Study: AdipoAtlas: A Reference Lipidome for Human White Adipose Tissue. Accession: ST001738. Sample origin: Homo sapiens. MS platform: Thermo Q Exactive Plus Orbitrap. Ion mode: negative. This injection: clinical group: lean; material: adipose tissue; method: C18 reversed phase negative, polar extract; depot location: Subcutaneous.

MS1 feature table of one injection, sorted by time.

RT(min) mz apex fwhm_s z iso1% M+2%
0.99 680.849 5.3e4 9 - - -
0.99 199.823 5.0e4 5 - - -
0.99 231.936 4.9e4 10 - - -
0.99 1200.781 4.9e4 6 - - -
0.99 214.893 4.4e4 5 - - -
0.99 111.009 4.3e4 14 - - -
0.99 1045.749 3.9e4 6 - - -
1.00 118.963 4.1e5 6 - - -
1.00 295.139 2.7e5 11 - - -
1.00 719.857 1.1e5 9 - - -
1.00 128.035 1.0e5 12 - - -
1.00 855.832 9.0e4 9 - - -
1.00 169.050 7.5e4 11 - - -
1.00 1025.800 7.0e4 9 - - -
1.00 264.934 7.0e4 6 - - -
1.00 254.917 6.5e4 9 - - -
1.00 709.828 5.0e4 5 - - -
1.00 111.020 4.5e4 10 - - -
1.00 128.959 4.3e4 5 - - -
1.01 137.035 1.5e5 11 - - -
1.01 374.221 6.9e4 5 - - -
1.01 218.848 4.6e4 8 - - -
1.01 861.849 4.5e4 9 - - -
1.01 232.057 4.1e4 11 - - -
1.01 962.827 4.0e4 8 - - -
1.01 212.882 3.6e4 11 - - -
1.02 163.061 2.4e5 10 - - -
1.02 171.027 1.2e5 9 - - -
1.02 187.022 1.0e5 8 - - -
1.02 164.896 8.4e4 8 - - -
1.02 309.056 5.7e4 7 - - -
1.02 220.766 4.8e4 11 - - -
1.02 140.910 4.6e4 5 - - -
1.02 161.010 4.4e4 11 - - -
1.02 377.044 3.7e4 6 - - -
1.03 157.011 6.7e5 10 - - -
1.03 292.986 1.6e5 12 - - -
1.03 198.857 1.5e5 9 - - -
1.03 119.035 1.5e5 11 - - -
1.03 210.884 1.1e5 11 - - -
1.03 428.961 9.6e4 14 - - -
1.03 146.983 9.0e4 8 - - -
1.03 138.913 8.7e4 10 - - -
1.03 215.053 7.8e4 9 - - -
1.03 187.928 7.2e4 10 - - -
1.03 991.806 6.0e4 6 - - -
1.03 452.849 5.0e4 4 - - -
1.03 138.056 4.9e4 12 - - -
1.03 168.989 4.9e4 9 - - -
1.03 143.035 4.5e4 15 - - -
1.03 793.361 4.2e4 7 - - -
1.03 219.087 4.1e4 12 - - -
1.03 200.854 4.0e4 7 - - -
1.03 102.902 3.9e4 6 - - -
1.03 172.958 3.9e4 21 - - -
1.04 241.069 2.2e5 9 - - -
1.04 139.897 1.7e5 8 - - -
1.04 360.974 1.3e5 14 - - -
1.04 174.899 1.3e5 10 - - -
1.04 889.826 9.2e4 9 - - -
1.04 213.038 8.7e4 7 - - -
1.04 186.929 7.1e4 11 - - -
1.04 183.027 7.1e4 9 - - -
1.04 793.862 6.9e4 11 - - -
1.04 133.910 6.2e4 7 - - -
1.04 214.960 5.4e4 13 - - -
1.04 253.069 5.0e4 11 - - -
1.04 187.061 4.7e4 13 - - -
1.04 296.143 4.1e4 7 - - -
1.04 124.955 3.6e4 21 - - -
1.04 1054.779 1.0e5 11 - - -
1.04 141.895 6.8e4 5 - - -
1.04 1059.793 5.7e4 11 - - -
1.04 164.071 5.6e4 8 - - -
1.04 302.101 4.8e4 9 - - -
1.04 214.018 4.7e4 11 - - -
1.04 112.004 4.5e4 35 - - -
1.04 1093.786 3.7e4 3 - - -
1.05 444.094 9.9e4 7 - - -
1.05 346.195 7.9e4 11 - - -
1.05 446.091 7.8e4 8 - - -
1.05 1132.794 6.3e4 12 - - -
1.05 186.052 3.5e4 10 - - -
1.06 224.999 9.3e4 9 - - -
1.06 174.897 6.1e4 12 - - -
1.06 216.850 3.7e4 6 - - -
1.06 140.911 3.7e4 6 - - -
1.07 172.900 3.4e5 11 - - -
1.07 131.061 7.4e4 11 - - -
1.07 121.007 4.1e4 10 - - -
1.08 996.821 1.3e5 11 - - -
1.08 142.996 9.2e4 10 - - -
1.08 105.017 5.7e4 10 - - -
1.08 176.896 5.6e4 6 - - -
1.08 133.050 5.5e4 10 - - -
1.08 276.955 4.7e4 5 - - -
1.08 229.069 3.9e4 9 - - -
1.08 189.057 3.9e4 8 - - -
1.08 619.396 3.7e4 4 - - -
1.09 173.082 1.0e6 13 1 9 -
